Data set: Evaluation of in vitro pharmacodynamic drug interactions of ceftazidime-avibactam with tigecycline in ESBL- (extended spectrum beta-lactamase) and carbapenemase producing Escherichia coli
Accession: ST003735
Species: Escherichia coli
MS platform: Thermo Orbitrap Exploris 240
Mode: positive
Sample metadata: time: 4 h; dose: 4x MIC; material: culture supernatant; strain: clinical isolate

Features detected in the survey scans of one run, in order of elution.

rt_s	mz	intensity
256	361.1949	2.4e6
256	251.1366	1.8e6
256	416.2153	1.1e6
256	600.3233	9.4e5
256	570.3491	7.6e5
256	267.1103	7.6e5
256	547.3526	7.1e5
257	457.3017	3.2e6
257	432.1893	9.7e5
257	669.3961	8.4e5
257	787.4581	7.0e5
258	229.1685	1.8e6
258	543.3603	1.1e6
258	574.3806	6.7e5
259	229.1641	6.3e6
259	346.2333	9.8e5
259	686.3600	8.5e5
259	607.3805	8.4e5
259	701.4433	8.1e5
259	554.3542	6.9e5
260	562.3259	1.2e6
260	458.3052	8.4e5
261	120.0806	6.6e6
261	214.1186	2.5e6
261	540.3218	2.0e6
261	742.4696	1.8e6
261	334.1793	1.5e6
261	228.4180	1.0e6
261	219.1338	7.3e5
262	229.1081	3.5e6
262	530.3544	1.7e6
262	558.3128	5.6e5
263	698.4437	2.5e6
263	181.0970	1.2e6
263	231.1546	8.9e5
264	620.3644	9.3e5
264	743.4726	7.2e5
264	458.2128	6.9e5
264	562.3814	6.8e5
264	158.1174	5.7e5
265	132.0984	9.0e5
266	561.3683	6.8e6
266	471.3008	3.2e6
266	417.2164	2.1e6
266	212.0740	1.5e6
266	755.5014	1.2e6
266	536.3048	9.9e5
266	552.2789	9.1e5
266	297.1554	6.5e5
266	611.3753	6.2e5
266	714.4749	6.0e5
267	711.4751	1.5e6
267	591.3527	6.9e5
268	225.1598	4.0e6
268	358.2082	1.4e6
268	243.1832	1.2e6
269	201.1233	5.3e6
269	72.0806	2.6e6
269	392.2177	2.6e6
269	559.3806	1.0e6
269	562.3698	1.0e6
270	173.1283	4.3e6
270	663.4276	2.4e6
270	214.0862	1.9e6
270	173.1395	1.0e6
270	508.2523	7.9e5
270	103.0541	6.1e5
270	333.2147	5.6e5
271	473.2966	3.6e6
271	158.0963	2.0e6
271	221.0919	1.3e6
271	685.4094	6.7e5
271	104.0526	5.9e5
273	423.2599	3.0e6
273	546.3492	2.5e6
273	302.2071	1.5e6
273	263.1292	1.4e6
273	664.4310	7.3e5
273	732.4280	6.1e5
274	626.3750	2.8e6
274	120.0653	1.2e6
275	433.2441	8.0e5
275	297.1264	7.9e5
275	130.0973	7.0e5
275	296.1622	6.1e5
276	287.1711	1.8e6
276	166.0801	1.4e6
276	479.2972	1.1e6
276	266.1577	7.0e5
277	103.0541	1.8e6
277	319.2053	7.6e5
277	424.2634	7.4e5
277	233.1493	6.5e5
277	134.1174	5.8e5
278	299.1599	2.4e6
278	72.0806	2.1e6
278	104.0527	7.7e5
278	561.2906	7.3e5
278	554.3174	6.8e5
278	522.2551	6.1e5
278	311.1023	5.0e6
278	523.3120	2.9e6
278	557.2963	1.8e6
278	166.0781	1.1e6
278	166.1146	6.8e5
279	589.3223	1.3e6
279	471.2918	1.1e6
280	149.0595	5.2e6
280	136.0756	1.3e6
280	207.0875	1.1e6
280	612.3054	8.6e5
281	87.0996	4.1e6
281	312.1056	1.0e6
281	120.0772	9.7e5
281	263.1586	8.3e5
281	263.1171	6.7e5
282	166.0813	3.1e6
282	187.1440	2.9e6
282	314.2071	2.8e6
282	120.0845	7.9e5
283	263.1291	6.4e6
283	166.0906	4.1e6
283	354.1996	3.2e6
283	263.1220	1.8e6
283	333.1441	1.6e6
283	564.3385	1.3e6
283	264.1511	1.1e6
283	614.2710	5.9e5
283	541.2972	5.7e5
284	103.0541	4.1e6
284	263.1258	2.2e6
284	576.3383	2.1e6
284	236.0916	1.3e6
284	542.3544	1.2e6
284	523.2391	1.1e6
284	595.2754	8.9e5
284	150.0629	8.1e5
285	370.1736	4.1e6
285	288.1485	2.3e6
285	166.1150	1.4e6
285	468.2812	7.7e5
285	65.7845	7.2e5
286	264.1359	6.1e6
286	192.1018	4.9e6
286	491.2859	4.4e6
286	537.2549	2.7e6
286	107.0490	1.2e6
286	245.1283	7.1e5
287	103.0541	4.3e6
287	131.0490	3.7e6
287	285.1207	2.8e6
287	65.7851	2.3e6
287	228.4165	1.6e6
287	251.1364	1.4e6
287	634.3074	1.3e6
287	122.0963	1.2e6
287	481.2651	1.1e6
287	267.1103	7.1e5
288	525.2703	5.8e6
288	178.0861	1.1e6
288	302.0977	8.1e5
288	171.1029	7.2e5
289	263.1314	6.6e6
289	268.1328	2.1e6
289	263.1532	2.0e6
289	190.0861	1.7e6
289	263.1586	1.3e6
289	387.0845	1.2e6
289	166.0934	1.2e6
289	118.0650	6.3e5
290	166.0824	3.4e6
290	126.1007	2.7e6
290	263.1962	2.4e6
290	121.0777	6.5e5
291	247.1075	5.0e6
291	301.0945	3.8e6
291	610.3548	3.5e6
291	305.1736	2.7e6
291	263.0796	2.4e6
291	132.0802	1.4e6
291	452.2501	6.2e5
292	70.0650	6.3e6
292	509.2388	1.4e6
292	157.0970	6.1e5
292	166.0893	6.1e6
292	166.0917	1.7e6
292	214.0862	1.5e6
292	228.4187	1.1e6
292	577.3411	6.9e5
293	550.3228	5.5e6
293	158.0964	1.7e6
293	248.1108	8.3e5
293	154.0861	7.9e5
293	355.2336	7.2e5
293	279.1699	6.1e5
293	188.0705	5.8e5
293	129.1021	5.8e5
294	408.2125	2.9e6
294	516.3386	2.1e6
294	611.3582	9.4e5
